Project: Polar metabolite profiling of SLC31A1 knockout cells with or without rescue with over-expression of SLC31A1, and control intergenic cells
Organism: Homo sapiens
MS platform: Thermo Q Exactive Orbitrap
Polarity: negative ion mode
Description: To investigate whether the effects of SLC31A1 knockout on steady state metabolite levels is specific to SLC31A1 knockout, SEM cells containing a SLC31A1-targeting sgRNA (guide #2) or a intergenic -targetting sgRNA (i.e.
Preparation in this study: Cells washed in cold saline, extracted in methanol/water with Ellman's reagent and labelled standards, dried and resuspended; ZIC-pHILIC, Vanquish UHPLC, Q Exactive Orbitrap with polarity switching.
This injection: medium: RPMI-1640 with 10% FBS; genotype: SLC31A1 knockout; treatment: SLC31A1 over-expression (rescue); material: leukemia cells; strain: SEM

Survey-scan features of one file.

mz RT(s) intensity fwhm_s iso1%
101.061 179 1.0e6 32 -
124.003 179 9.5e5 61 -
133.994 179 7.7e5 45 -
118.030 179 7.2e5 69 -
173.018 179 6.6e5 72 -
139.023 179 6.5e5 72 -
222.993 179 6.3e5 18 -
262.974 179 3.4e5 32 -
222.967 179 3.2e5 7 -
716.523 179 2.9e5 8 -
714.924 179 2.8e5 19 -
132.057 179 2.7e5 18 -
222.991 179 2.7e5 5 -
139.994 179 2.6e5 13 -
490.882 180 2.6e6 46 -
149.000 180 8.5e5 21 -
192.999 180 7.3e5 24 -
81.046 180 5.4e5 16 -
350.045 180 3.2e5 11 -
121.004 180 3.0e5 16 -
170.991 180 3.0e5 26 -
105.976 180 2.9e5 6 -
224.020 180 2.6e5 10 -
742.953 182 6.3e5 19 -
123.056 182 5.9e5 42 -
121.041 182 5.1e5 14 -
99.009 182 3.9e5 13 -
84.009 182 2.6e5 19 -
148.988 184 8.4e5 22 -
492.877 184 5.8e5 42 -
348.978 184 2.9e5 16 -
346.980 184 2.7e5 19 -
407.002 185 1.1e6 16 18
178.051 185 1.0e6 24 -
96.977 185 6.9e5 16 -
179.055 185 5.0e5 10 -
82.041 185 3.4e5 29 -
442.932 185 3.4e5 9 -
424.958 185 2.6e5 4 -
232.924 185 2.5e5 3 -
154.963 187 3.3e6 10 -
133.994 187 7.8e5 6 -
137.036 187 6.8e5 97 -
397.947 187 5.7e5 18 -
768.553 187 2.8e5 13 -
199.982 187 2.7e5 14 -
190.054 188 1.5e6 37 -
154.014 188 6.3e5 102 -
311.915 188 3.5e5 18 -
322.878 188 3.0e5 6 -
95.025 190 7.1e5 14 -
366.970 190 6.2e5 15 -
130.931 190 5.3e5 26 -
121.997 190 3.2e5 11 -
470.948 190 3.1e5 44 -
105.936 190 2.9e5 21 -
222.967 190 2.8e5 11 -
353.049 192 2.8e6 16 22
415.007 192 4.4e5 22 19
320.880 192 3.3e5 11 -
198.041 192 3.1e5 5 -
362.993 193 6.4e5 38 -
96.977 193 7.9e5 11 -
97.983 193 4.1e5 6 -
458.936 193 3.0e5 8 -
111.009 193 2.5e5 19 -
114.936 195 3.7e5 10 -
139.976 195 3.0e5 14 -
371.017 195 2.7e5 18 -
78.011 195 2.6e5 6 -
133.994 196 8.4e5 30 -
149.000 196 7.6e5 11 -
179.056 196 5.6e5 16 -
88.004 196 4.4e5 10 -
111.056 196 4.2e5 13 -
132.929 196 2.9e5 10 -
149.043 196 2.5e5 16 -
117.056 198 3.4e5 13 -
94.982 198 3.1e5 6 -
169.098 198 2.9e5 13 -
177.997 198 2.8e5 11 -
299.122 200 4.0e5 11 -
461.908 201 2.3e6 38 -
76.970 201 1.9e6 40 -
95.980 201 1.5e6 94 -
178.983 201 1.3e6 11 -
194.006 201 4.1e5 11 -
105.022 201 3.8e5 16 -
258.921 201 3.6e5 3 -
646.986 201 3.2e5 5 -
527.865 201 2.7e5 8 -
379.007 202 9.9e5 33 -
199.982 203 4.0e5 8 -
370.929 203 2.6e5 11 -
414.920 204 9.1e5 31 23
124.986 204 6.6e5 8 -
163.113 204 4.5e5 26 -
116.014 204 2.9e5 16 -
166.998 206 8.4e5 17 -
117.019 206 6.8e5 10 -
221.022 206 5.8e5 22 -
106.996 206 5.6e5 13 -
151.001 206 4.5e5 22 -
427.036 206 4.0e5 8 -
165.993 206 3.6e5 8 -
381.970 207 3.9e5 14 -
99.009 208 1.0e6 16 -
462.900 208 1.0e6 26 -
96.977 208 8.1e5 11 -
100.986 208 7.7e5 104 -
224.986 208 7.2e5 3 -
88.004 208 4.7e5 6 -
288.016 208 3.4e5 4 -
672.909 208 3.1e5 6 -
130.017 208 2.9e5 8 -
400.948 208 2.7e5 16 -
526.862 209 5.4e5 17 -
178.984 209 1.1e6 11 -
168.999 209 8.8e5 14 -
105.022 209 5.9e5 11 -
213.981 209 5.5e5 6 -
157.123 209 5.4e5 11 -
135.002 209 4.2e5 10 -
179.056 209 4.1e5 6 -
554.932 209 3.6e5 11 -
105.976 209 3.1e5 11 -
178.928 209 3.1e5 14 -
427.178 210 6.6e5 8 -
152.971 211 2.8e6 40 -
183.066 211 2.0e6 14 -
392.986 211 1.1e6 35 23
856.879 211 1.1e6 17 41
204.981 211 1.1e6 14 -
153.988 211 9.4e5 13 -
886.853 211 8.1e5 16 -
458.943 211 5.8e5 24 -
298.943 211 4.8e5 7 -
367.971 211 4.1e5 11 -
301.995 211 3.1e5 10 -
427.909 212 3.9e5 13 -
339.961 212 3.0e6 29 -
260.923 212 1.7e6 29 -
448.919 212 1.7e6 25 27
412.956 212 1.1e6 17 -
876.863 212 1.1e6 16 -
89.025 212 5.7e5 17 -
584.908 212 4.5e5 11 -
426.993 212 4.4e5 8 -
488.912 212 3.4e5 5 -
322.980 212 3.0e5 13 -
427.027 212 3.0e5 3 -
552.936 213 1.9e6 12 22
365.975 214 3.2e6 27 -
855.884 214 1.1e6 16 -
87.045 214 8.9e5 25 -
431.931 214 7.0e5 21 -
167.004 214 5.2e5 6 -
274.984 214 5.0e5 14 -
427.970 215 3.9e5 14 -
411.964 215 1.3e6 20 -
426.985 215 8.6e5 13 -
464.893 215 3.3e5 10 -
296.956 215 3.2e5 6 -
522.959 217 1.3e6 14 13
187.960 217 1.2e6 25 -
319.969 217 1.2e6 11 -
231.954 217 9.6e5 11 -
95.014 217 9.6e5 6 -
216.933 217 9.5e5 27 -
427.170 217 8.1e5 17 -
404.929 217 7.3e5 19 -
187.964 217 6.9e5 8 -
155.976 217 6.0e5 8 -
151.993 217 5.7e5 74 -
194.006 217 5.5e5 16 -
258.977 217 4.9e5 10 -
385.946 217 3.7e5 3 -
290.957 218 9.1e5 13 -
426.976 219 2.2e6 22 -
127.971 219 1.6e6 27 -
127.976 219 1.6e6 17 -
168.966 219 1.1e6 35 -
308.959 219 8.4e5 27 -
105.022 219 8.2e5 6 -
335.947 219 6.3e5 9 -
395.174 219 5.4e5 3 -
366.979 219 5.3e5 8 -
340.953 220 2.9e6 31 27
151.963 220 2.1e6 40 -
122.995 220 1.4e6 8 -
184.952 220 1.3e6 6 -
125.036 220 1.3e6 14 -
92.014 220 1.2e6 11 -
106.736 220 1.1e6 24 -
426.705 220 8.7e5 19 -
294.179 220 4.5e5 5 -
521.967 222 2.4e6 11 -
112.987 222 1.7e6 13 -
155.963 222 1.2e6 19 -
152.982 222 1.2e6 14 -
